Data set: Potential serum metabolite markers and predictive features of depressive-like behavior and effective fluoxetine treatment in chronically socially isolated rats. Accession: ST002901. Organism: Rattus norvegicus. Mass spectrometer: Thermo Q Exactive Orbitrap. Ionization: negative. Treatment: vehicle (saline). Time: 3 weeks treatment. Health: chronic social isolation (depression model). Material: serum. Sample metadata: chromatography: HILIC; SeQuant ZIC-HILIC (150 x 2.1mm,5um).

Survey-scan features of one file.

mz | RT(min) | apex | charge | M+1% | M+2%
112.0054 | 22.04 | 9.0e3 | - | - | -
77.0154 | 22.15 | 1.2e4 | - | - | -
126.9372 | 22.21 | 4.6e5 | - | - | -
132.8691 | 22.21 | 4.2e5 | - | - | -
120.9025 | 22.21 | 7.1e4 | - | - | -
61.9882 | 22.26 | 4.7e5 | - | - | -
75.0090 | 22.26 | 3.4e5 | - | - | -
146.9245 | 22.32 | 1.3e5 | - | - | -
89.0036 | 22.32 | 3.7e4 | - | - | -
190.9504 | 22.32 | 3.0e4 | - | - | -
258.9368 | 22.32 | 1.4e4 | - | - | -
103.9532 | 22.32 | 9.9e3 | - | - | -
234.9759 | 22.32 | 9.7e3 | - | - | -
150.9173 | 22.32 | 8.4e3 | - | - | -
148.9712 | 22.32 | 8.1e3 | - | - | -
192.9294 | 22.37 | 2.9e5 | 1 | 4 | 38
90.9341 | 22.37 | 7.2e4 | - | - | -
89.0474 | 22.37 | 6.7e4 | - | - | -
148.9198 | 22.37 | 4.9e4 | - | - | -
102.9345 | 22.37 | 2.0e4 | - | - | -
92.9298 | 22.37 | 1.8e4 | - | - | -
196.9224 | 22.37 | 1.5e4 | - | - | -
89.9265 | 22.37 | 1.3e4 | - | - | -
260.9160 | 22.37 | 1.1e4 | - | - | -
236.9553 | 22.37 | 8.2e3 | - | - | -
148.9400 | 22.43 | 1.6e4 | - | - | -
192.9455 | 22.43 | 1.5e4 | - | - | -
89.0076 | 22.43 | 1.5e4 | - | - | -
206.9449 | 22.43 | 1.2e4 | - | - | -
173.1191 | 22.43 | 1.0e4 | - | - | -
160.9400 | 22.43 | 9.5e3 | - | - | -
326.9243 | 22.43 | 9.3e3 | - | - | -
338.8580 | 22.43 | 9.0e3 | - | - | -
302.9634 | 22.43 | 7.6e3 | - | - | -
68.9958 | 22.48 | 1.2e4 | - | - | -
77.0156 | 22.48 | 1.2e4 | - | - | -
336.8798 | 22.48 | 7.7e3 | - | - | -
61.9882 | 22.54 | 4.9e5 | - | - | -
139.0161 | 22.54 | 8.2e3 | - | - | -
119.0264 | 22.54 | 8.2e3 | - | - | -
139.0048 | 22.54 | 7.7e3 | - | - | -
221.1550 | 22.54 | 7.5e3 | - | - | -
160.8430 | 22.59 | 5.1e5 | - | - | -
129.0570 | 22.59 | 3.5e5 | - | - | -
116.9084 | 22.59 | 2.6e5 | - | - | -
114.9912 | 22.59 | 1.6e4 | - | - | -
126.9372 | 22.65 | 4.8e5 | - | - | -
118.9054 | 22.65 | 2.4e5 | - | - | -
128.0462 | 22.65 | 2.6e4 | - | - | -
221.0126 | 22.65 | 2.0e4 | - | - | -
337.0128 | 22.65 | 8.3e3 | - | - | -
89.0338 | 22.70 | 3.4e4 | - | - | -
89.0160 | 22.76 | 3.7e4 | - | - | -
89.0371 | 22.76 | 1.7e4 | - | - | -
159.1036 | 22.76 | 1.3e4 | - | - | -
193.9273 | 22.76 | 9.6e3 | - | - | -
75.0089 | 22.81 | 3.4e5 | - | - | -
89.0477 | 22.81 | 6.5e4 | - | - | -
89.0017 | 22.81 | 4.3e4 | - | - | -
256.9367 | 22.87 | 1.9e4 | - | - | -
326.9032 | 22.87 | 1.6e4 | - | - | -
346.9681 | 22.87 | 1.1e4 | - | - | -
127.8715 | 22.87 | 1.0e4 | - | - | -
218.8916 | 22.87 | 9.7e3 | - | - | -
178.9212 | 22.92 | 2.9e5 | - | - | -
101.0254 | 22.92 | 1.7e5 | - | - | -
92.9755 | 22.92 | 7.1e4 | - | - | -
334.8794 | 22.92 | 5.1e4 | - | - | -
258.9157 | 22.92 | 4.7e4 | - | - | -
232.9756 | 22.92 | 3.9e4 | - | - | -
207.9191 | 22.92 | 2.6e4 | - | - | -
191.8559 | 22.92 | 2.3e4 | - | - | -
332.9001 | 22.92 | 1.6e4 | - | - | -
98.9078 | 22.92 | 1.4e4 | - | - | -
77.0155 | 22.92 | 1.3e4 | - | - | -
121.0421 | 22.92 | 1.3e4 | - | - | -
278.9808 | 22.92 | 1.1e4 | - | - | -
330.8069 | 22.92 | 1.0e4 | - | - | -
189.9533 | 22.92 | 1.0e4 | - | - | -
143.9107 | 22.92 | 9.9e3 | - | - | -
237.9036 | 22.92 | 9.6e3 | - | - | -
472.8328 | 22.92 | 7.7e3 | - | - | -
89.0278 | 22.98 | 2.2e5 | - | - | -
144.9605 | 22.98 | 1.2e5 | - | - | -
170.8717 | 22.98 | 1.2e5 | - | - | -
214.8976 | 22.98 | 1.1e5 | - | - | -
128.8794 | 22.98 | 9.5e4 | - | - | -
180.9183 | 22.98 | 9.1e4 | - | - | -
336.8586 | 22.98 | 8.0e4 | - | - | -
144.9444 | 22.98 | 5.6e4 | - | - | -
160.9553 | 22.98 | 2.5e4 | - | - | -
136.9109 | 22.98 | 2.2e4 | - | - | -
147.9402 | 22.98 | 2.2e4 | - | - | -
182.8973 | 22.98 | 2.1e4 | - | - | -
129.9609 | 22.98 | 2.0e4 | - | - | -
190.9383 | 22.98 | 1.9e4 | - | - | -
103.9212 | 22.98 | 1.9e4 | - | - | -
125.8744 | 22.98 | 1.8e4 | - | - | -
216.8774 | 22.98 | 1.5e4 | - | - | -
340.8353 | 22.98 | 1.5e4 | - | - | -
